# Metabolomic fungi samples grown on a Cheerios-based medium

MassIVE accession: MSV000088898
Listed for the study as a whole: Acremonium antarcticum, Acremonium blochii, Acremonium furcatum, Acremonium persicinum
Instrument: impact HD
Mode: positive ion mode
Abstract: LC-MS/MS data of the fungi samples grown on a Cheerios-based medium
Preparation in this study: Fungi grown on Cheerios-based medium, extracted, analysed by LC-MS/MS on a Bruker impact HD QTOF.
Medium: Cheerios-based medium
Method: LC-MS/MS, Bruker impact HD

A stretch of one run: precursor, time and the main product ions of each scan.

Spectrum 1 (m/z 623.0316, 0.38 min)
strong (>30%): 477.988 540.007 558.018 623.032
medium (5-30%): 351.961 393.973 413.976 415.969 455.987 476.001

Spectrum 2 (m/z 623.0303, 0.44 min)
strong (>30%): 477.992 540.006 558.016 623.030
medium (5-30%): 289.940 351.957 393.968 415.968 455.982 475.990

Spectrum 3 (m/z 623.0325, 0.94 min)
strong (>30%): 477.988 540.004 623.033
medium (5-30%): 393.971 413.979 415.971 455.992 475.990 541.012 558.020

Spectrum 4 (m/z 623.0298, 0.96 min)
strong (>30%): 540.006 558.016 623.034
medium (5-30%): 351.958 393.966 413.974 415.972 455.991 475.989 477.990

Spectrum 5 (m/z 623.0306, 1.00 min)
strong (>30%): 540.002 623.033
medium (5-30%): 393.966 413.974 415.973 455.987 475.993 477.986 541.001 558.018

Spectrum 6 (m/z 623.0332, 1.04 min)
strong (>30%): 540.005 623.030
medium (5-30%): 393.968 413.980 415.974 455.986 475.990 477.988 541.005 558.017

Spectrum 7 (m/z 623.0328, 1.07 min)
strong (>30%): 540.005 558.015 623.032
medium (5-30%): 351.958 393.968 415.971 455.986 475.996 477.987 541.005

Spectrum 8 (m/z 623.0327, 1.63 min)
strong (>30%): 540.005 623.035
medium (5-30%): 311.942 331.952 333.946 393.971 455.986 475.993 477.986 558.013

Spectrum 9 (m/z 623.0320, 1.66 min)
strong (>30%): 540.006 558.012 623.033
medium (5-30%): 393.974 413.974 415.972 455.992 475.992 477.990 541.000

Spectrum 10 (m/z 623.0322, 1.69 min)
strong (>30%): 477.988 540.006 623.032
medium (5-30%): 290.924 393.971 413.972 415.971 455.991 475.992 558.016

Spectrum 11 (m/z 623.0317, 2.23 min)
strong (>30%): 540.003 558.015 623.031
medium (5-30%): 393.972 413.977 415.976 455.989 475.990 477.990 541.013

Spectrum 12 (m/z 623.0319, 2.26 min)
strong (>30%): 477.986 540.009 558.015 623.034
medium (5-30%): 393.970 413.976 415.973 455.981 475.991 541.004

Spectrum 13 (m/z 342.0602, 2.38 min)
strong (>30%): 124.038 191.032 219.027
medium (5-30%): 125.041 163.037 177.018 220.031
weak (<5%): 135.042 192.032 201.015

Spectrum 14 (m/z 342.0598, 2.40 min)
strong (>30%): 124.038 219.027
medium (5-30%): 163.037 177.017 191.033 192.036 220.032
weak (<5%): 125.040 135.042 201.019

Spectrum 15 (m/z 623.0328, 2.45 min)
strong (>30%): 477.990 540.006 623.034
medium (5-30%): 331.954 393.972 413.984 415.971 455.988 475.993 558.014

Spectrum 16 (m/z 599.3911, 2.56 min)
strong (>30%): 184.169 216.121 599.392
medium (5-30%): 166.157 202.105 285.178 298.201 302.197 385.271 499.293

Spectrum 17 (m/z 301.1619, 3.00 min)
strong (>30%): 163.072
medium (5-30%): 99.041 102.088 107.085 123.081 123.115 135.078 164.074 165.092 177.087

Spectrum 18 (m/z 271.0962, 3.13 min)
strong (>30%): 214.072 227.069 256.072 271.096
medium (5-30%): 211.074 215.079 228.075 257.075
weak (<5%): 216.080 255.063

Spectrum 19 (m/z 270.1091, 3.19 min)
strong (>30%): 214.073
medium (5-30%): 123.079 159.066 199.049 215.076 227.071 256.074 270.110
weak (<5%): 186.059 211.075

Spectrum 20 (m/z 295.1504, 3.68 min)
strong (>30%): 159.042 207.064
medium (5-30%): 160.046 177.053 208.067 249.111
weak (<5%): 103.053 131.046 178.056 179.066

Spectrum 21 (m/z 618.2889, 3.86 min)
strong (>30%): 396.153 489.208 507.219 540.005 618.289
medium (5-30%): 123.040 209.075 397.154 477.985 508.225

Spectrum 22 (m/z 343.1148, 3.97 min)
strong (>30%): 343.115
medium (5-30%): 229.046 230.050 287.054 301.072 313.107
weak (<5%): 123.080 181.081 275.059 326.079

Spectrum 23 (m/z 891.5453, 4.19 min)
strong (>30%): 426.272 511.323
medium (5-30%): 284.197 369.250 427.275 512.328 567.352 652.403 751.471 752.481

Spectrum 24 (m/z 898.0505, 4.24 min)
strong (>30%): 369.247 426.270 511.326
medium (5-30%): 284.139 284.196 427.275 512.319 567.361 751.471 765.487

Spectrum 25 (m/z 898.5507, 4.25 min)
strong (>30%): 426.272 511.324 512.326
medium (5-30%): 284.197 369.249 427.276 581.366 652.345 666.419 765.486

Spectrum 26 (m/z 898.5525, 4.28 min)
strong (>30%): 369.249 426.270 511.323
medium (5-30%): 284.196 412.256 497.309 512.329 581.363 666.418 765.489

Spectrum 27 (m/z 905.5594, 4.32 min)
strong (>30%): 426.272 465.225 511.323
medium (5-30%): 284.197 369.250 383.205 427.274 512.325 666.417 765.489

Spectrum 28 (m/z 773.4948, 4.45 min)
strong (>30%): 398.242
medium (5-30%): 123.041 181.084 197.075 209.077 223.090 237.110 255.123 329.156 399.243

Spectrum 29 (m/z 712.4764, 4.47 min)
strong (>30%): 140.069 239.139 338.208 434.349
medium (5-30%): 211.144 339.211 551.323 604.452 636.371 689.507

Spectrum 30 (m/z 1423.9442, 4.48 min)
strong (>30%): 1423.944
weak (<5%): 123.038
